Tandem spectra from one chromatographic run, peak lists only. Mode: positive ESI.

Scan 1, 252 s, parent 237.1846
strong (>30%): 127.112 133.101 151.112
medium (5-30%): 105.070 107.086 109.065 109.101 119.086 121.101 123.081 123.117 125.096 139.111 143.107 145.101 147.117 155.106 159.117 201.164 219.174 237.184

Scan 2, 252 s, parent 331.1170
strong (>30%): 149.060 165.054
medium (5-30%): 105.034 121.028

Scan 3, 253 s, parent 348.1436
strong (>30%): 149.060 165.054
medium (5-30%): 105.034 121.028

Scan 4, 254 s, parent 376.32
strong (>30%): 135.117 149.132 163.148 195.138 359.294 376.320
medium (5-30%): 107.086 109.101 121.101 123.117 149.059 167.106 177.164 181.122 189.163 203.179 209.153 217.195 235.169 249.185 263.200 277.217

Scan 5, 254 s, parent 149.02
strong (>30%): 105.034
medium (5-30%): 149.023
weak (<5%): 121.028

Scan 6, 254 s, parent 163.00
strong (>30%): 139.982
medium (5-30%): 105.034 116.966

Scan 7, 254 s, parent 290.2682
strong (>30%): 254.247 272.258 290.268
medium (5-30%): 109.102 224.237 226.253 236.237 237.221 242.247
weak (<5%): 121.101

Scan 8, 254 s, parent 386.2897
strong (>30%): 109.101 183.174 386.290
medium (5-30%): 123.117 144.102 145.050 165.164 189.164
weak (<5%): 119.085 151.111 181.121 207.173 327.218

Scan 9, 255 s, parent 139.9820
strong (>30%): 116.966 139.982

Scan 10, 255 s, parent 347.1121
strong (>30%): 105.034 137.023 149.060 181.049

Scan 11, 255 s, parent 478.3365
strong (>30%): 298.273 316.284
medium (5-30%): 102.055 206.102 224.112 280.263
weak (<5%): 104.071

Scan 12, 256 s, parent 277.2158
strong (>30%): 107.086 121.101 135.117 137.060 277.215
medium (5-30%): 105.070 109.101 119.086 133.101 137.096 145.101 147.117 149.132 151.112 159.117 161.132 163.112 177.091 177.127 235.169 241.194 259.205

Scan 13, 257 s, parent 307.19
strong (>30%): 163.075 205.122 289.179
medium (5-30%): 107.086 109.101 125.096 135.080 153.090 163.111 171.101 191.106 243.175 261.184 271.168 307.187
weak (<5%): 149.096 165.091 175.112

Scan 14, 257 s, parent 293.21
strong (>30%): 275.200 293.210
medium (5-30%): 105.070 107.086 109.065 109.101 119.085 123.080 123.117 131.085 133.101 135.117 137.060 137.096 145.101 147.117 149.096 151.111 163.112 168.102 177.127 257.190

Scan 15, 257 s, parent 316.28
strong (>30%): 280.263
medium (5-30%): 250.252 260.237 262.252 278.247

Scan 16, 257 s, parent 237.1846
strong (>30%): 127.112 133.101 151.112
medium (5-30%): 105.070 107.086 109.065 109.101 119.086 121.101 123.117 125.096 139.112 143.106 145.101 147.117 155.107 159.116 179.107 201.163 219.174 237.184
weak (<5%): 123.081

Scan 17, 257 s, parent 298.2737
strong (>30%): 280.263
medium (5-30%): 250.253 260.237 262.252 278.248 298.275
weak (<5%): 109.101

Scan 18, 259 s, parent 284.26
strong (>30%): 266.247
medium (5-30%): 236.237 248.237
weak (<5%): 109.101 121.102 163.075

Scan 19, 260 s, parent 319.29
strong (>30%): 281.266 283.272
medium (5-30%): 251.256 253.262 263.254 265.263 273.221 279.251
weak (<5%): 109.101

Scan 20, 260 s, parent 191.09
strong (>30%): 139.982 167.977
medium (5-30%): 105.963 116.966 133.101 154.969
weak (<5%): 173.132

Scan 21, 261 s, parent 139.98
strong (>30%): 116.966 139.982

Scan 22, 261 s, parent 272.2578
strong (>30%): 254.247
medium (5-30%): 224.237 236.237
weak (<5%): 121.101

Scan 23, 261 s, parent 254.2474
strong (>30%): 254.247
medium (5-30%): 224.237 236.237
weak (<5%): 107.086 109.101 121.101 123.117 135.117 183.174 237.221

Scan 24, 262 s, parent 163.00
strong (>30%): 139.982
medium (5-30%): 105.034 116.966

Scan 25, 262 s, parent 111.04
strong (>30%): 103.104

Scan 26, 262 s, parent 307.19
strong (>30%): 125.096 135.080 159.080 271.169 289.179 307.188
medium (5-30%): 107.049 107.086 109.065 109.101 117.070 119.086 145.101 147.080 153.091 161.096 163.075 177.090 191.106 215.143 233.153 243.174

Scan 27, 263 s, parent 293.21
strong (>30%): 107.086 121.101 133.101 145.101 149.096 151.112 163.112 168.102 177.127 223.133 275.200 293.210
medium (5-30%): 105.070 109.101 119.086 123.081 125.096 135.080 135.117 147.117 159.117 205.122

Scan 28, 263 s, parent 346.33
strong (>30%): 310.310
medium (5-30%): 109.101 121.101 135.117 266.284 280.299 292.299 328.320 346.332

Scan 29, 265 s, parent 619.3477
strong (>30%): 202.083 315.167
medium (5-30%): 148.073 327.167

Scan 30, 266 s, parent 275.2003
strong (>30%): 275.200
medium (5-30%): 105.070 107.049 107.086 109.101 117.070 119.086 121.101 123.117 131.085 133.101 145.101 147.117 149.096 159.117 161.132 163.111 173.132 187.111 211.205 229.195 257.190

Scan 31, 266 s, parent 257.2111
strong (>30%): 109.101 123.080 147.117 161.132 211.205
medium (5-30%): 105.070 107.086 111.117 119.086 121.101 123.117 133.102 135.117 137.096 137.132 141.091 149.132 175.148 201.164 203.180 225.127

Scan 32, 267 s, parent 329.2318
strong (>30%): 275.200 293.210
medium (5-30%): 107.086 109.101 111.044 119.085 121.101 125.096 127.111 133.101 135.117 139.112 147.117 149.096 151.111 155.106 161.096 163.112 173.117 247.205 257.189 265.216

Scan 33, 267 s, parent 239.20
strong (>30%): 105.034 109.102 121.101 163.075 203.179 211.205
medium (5-30%): 105.070 107.086 111.117 119.086 123.081 123.117 133.101 137.096 137.132 147.117 161.132 175.148 177.104 179.143 186.109 221.190

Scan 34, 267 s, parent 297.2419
strong (>30%): 107.086 109.101 121.101 123.117 127.112 135.117 149.132 233.226 243.211 261.221 279.231
medium (5-30%): 111.081 119.086 133.101 137.132 147.117 151.148 161.132 163.111 163.148 167.143 173.132

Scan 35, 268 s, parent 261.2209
strong (>30%): 163.111 243.210 261.221
medium (5-30%): 107.086 109.101 119.086 121.101 133.101 135.117 145.101 147.117 149.023 149.132 151.111 159.117 161.132 173.132 175.148 177.127 187.148 191.143 205.159

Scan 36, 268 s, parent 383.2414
strong (>30%): 109.101 137.096 163.111 165.091 207.138 245.190 291.195
medium (5-30%): 107.086 119.086 121.101 125.096 135.117 145.101 159.117 171.117 173.096 179.107 179.142 189.127 263.200 273.184 365.230

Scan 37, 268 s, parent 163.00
strong (>30%): 105.034 139.982
medium (5-30%): 116.966

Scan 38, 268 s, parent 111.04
strong (>30%): 105.404

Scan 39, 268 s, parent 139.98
strong (>30%): 116.966 139.982

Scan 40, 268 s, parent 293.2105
strong (>30%): 107.049 107.086 109.101 119.086 121.101 133.101 145.101 147.117 149.096 151.112 159.117 161.096 163.111 177.127 229.195 247.205 275.200 293.210
medium (5-30%): 105.070 131.085 135.117 257.190

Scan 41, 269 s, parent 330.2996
strong (>30%): 294.279
medium (5-30%): 264.268 276.268 292.263
weak (<5%): 274.253

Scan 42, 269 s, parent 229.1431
strong (>30%): 109.101 229.143
medium (5-30%): 119.086 137.096 155.106 173.117
weak (<5%): 111.081

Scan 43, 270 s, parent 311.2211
strong (>30%): 107.086 109.101 111.081 121.101 133.101 135.117 137.096 149.132 159.117 163.111 177.127 247.206 257.190 275.200 293.211
medium (5-30%): 157.086 161.096 167.107 175.096 175.112 209.117 229.195

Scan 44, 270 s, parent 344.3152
strong (>30%): 296.294 308.294 326.305
medium (5-30%): 123.117 135.117 141.127 210.063 273.258 282.279 297.279 344.315
weak (<5%): 107.086 109.101 111.081 133.101

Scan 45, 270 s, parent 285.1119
strong (>30%): 149.060 163.075
medium (5-30%): 105.034 267.196
weak (<5%): 249.185

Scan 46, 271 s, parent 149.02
strong (>30%): 105.034 149.023
medium (5-30%): 121.029
weak (<5%): 121.101 131.049

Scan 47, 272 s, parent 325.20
strong (>30%): 109.101 119.086 137.096 151.075 179.106 289.180
medium (5-30%): 107.086 121.101 123.081 131.086 133.101 135.117 149.096 155.106 163.112 173.117 193.122 215.178 233.189 237.146 261.185 307.190

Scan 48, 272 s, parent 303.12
strong (>30%): 257.086 280.102 303.120
medium (5-30%): 109.101 116.966 183.013
weak (<5%): 123.117 179.179 211.044

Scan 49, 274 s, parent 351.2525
strong (>30%): 105.070 107.086 109.101 119.086 121.101 123.117 133.101 135.117 147.116 149.133 151.111 161.133 165.127 171.117 175.148 241.194 259.205 277.215 333.205 351.253
medium (5-30%): 125.096 163.148

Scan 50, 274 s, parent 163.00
strong (>30%): 139.982
medium (5-30%): 105.034 116.966

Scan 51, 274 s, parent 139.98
strong (>30%): 116.966 139.982

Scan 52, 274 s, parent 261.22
strong (>30%): 149.096 243.210 261.221
medium (5-30%): 107.086 121.101 123.117 131.085 133.101 135.117 137.096 145.101 147.117 149.023 149.132 151.111 159.116 161.132 163.112 173.132 177.127 187.148 191.143

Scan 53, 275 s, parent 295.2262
strong (>30%): 107.086 109.101 119.086 121.101 133.101 135.117 137.096 147.117 149.133 151.112 161.132 165.127 221.117 231.210 249.221 259.205 277.216
medium (5-30%): 105.070 125.096 139.112 163.111 193.122

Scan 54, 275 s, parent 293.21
strong (>30%): 137.096 149.096 163.112 223.133 275.200 293.210
medium (5-30%): 105.070 107.086 109.101 119.086 121.101 123.080 125.096 131.086 133.101 135.117 145.101 147.117 151.112 159.117 177.127 247.206

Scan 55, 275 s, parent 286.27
strong (>30%): 268.263
medium (5-30%): 238.252 250.252

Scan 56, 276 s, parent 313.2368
strong (>30%): 119.086 149.060 277.215
medium (5-30%): 105.034 107.086 109.101 111.081 121.101 123.117 125.096 133.101 135.117 137.096 141.127 147.116 149.132 151.112 161.132 175.096 231.210 241.195 259.205

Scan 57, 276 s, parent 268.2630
strong (>30%): 268.263
medium (5-30%): 238.253 250.253
weak (<5%): 107.086 109.101 121.101 123.117 135.117

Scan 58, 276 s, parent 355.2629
strong (>30%): 145.101 309.257 355.262
medium (5-30%): 147.117 149.132 199.148 213.164 245.153 337.252
weak (<5%): 201.163 215.179 259.169

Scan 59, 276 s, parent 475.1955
strong (>30%): 149.060
medium (5-30%): 105.034 117.091 149.023 163.075 193.085 355.163 415.185 429.335 447.242 465.252 475.203

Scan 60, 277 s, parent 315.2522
strong (>30%): 109.101 113.096 121.101 123.117 125.096 133.101 135.117 137.132 147.117 149.059 279.231
medium (5-30%): 107.086 119.086 149.132 159.117 161.132 163.112 163.148 165.127 173.132 243.210 261.221

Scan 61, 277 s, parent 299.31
strong (>30%): 268.263
medium (5-30%): 245.226 281.266 282.279
weak (<5%): 109.101 133.101

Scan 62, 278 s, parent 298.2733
strong (>30%): 280.263
medium (5-30%): 107.086 109.102 121.101 135.117 250.253 262.252
weak (<5%): 133.101

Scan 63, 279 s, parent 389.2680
strong (>30%): 147.117 325.252
medium (5-30%): 145.101 161.132 165.127 199.148 211.148 213.164 307.241 335.236 353.247 371.257
weak (<5%): 229.158 243.138

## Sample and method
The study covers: Homo sapiens, Felis catus
Instrument: qExactive
Preparation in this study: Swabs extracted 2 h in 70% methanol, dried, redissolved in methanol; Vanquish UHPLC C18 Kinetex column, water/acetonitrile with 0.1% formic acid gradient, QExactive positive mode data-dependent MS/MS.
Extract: 70% methanol swab extract
Method: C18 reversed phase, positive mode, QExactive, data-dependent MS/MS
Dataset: Fermentation Festival Samples GNPS
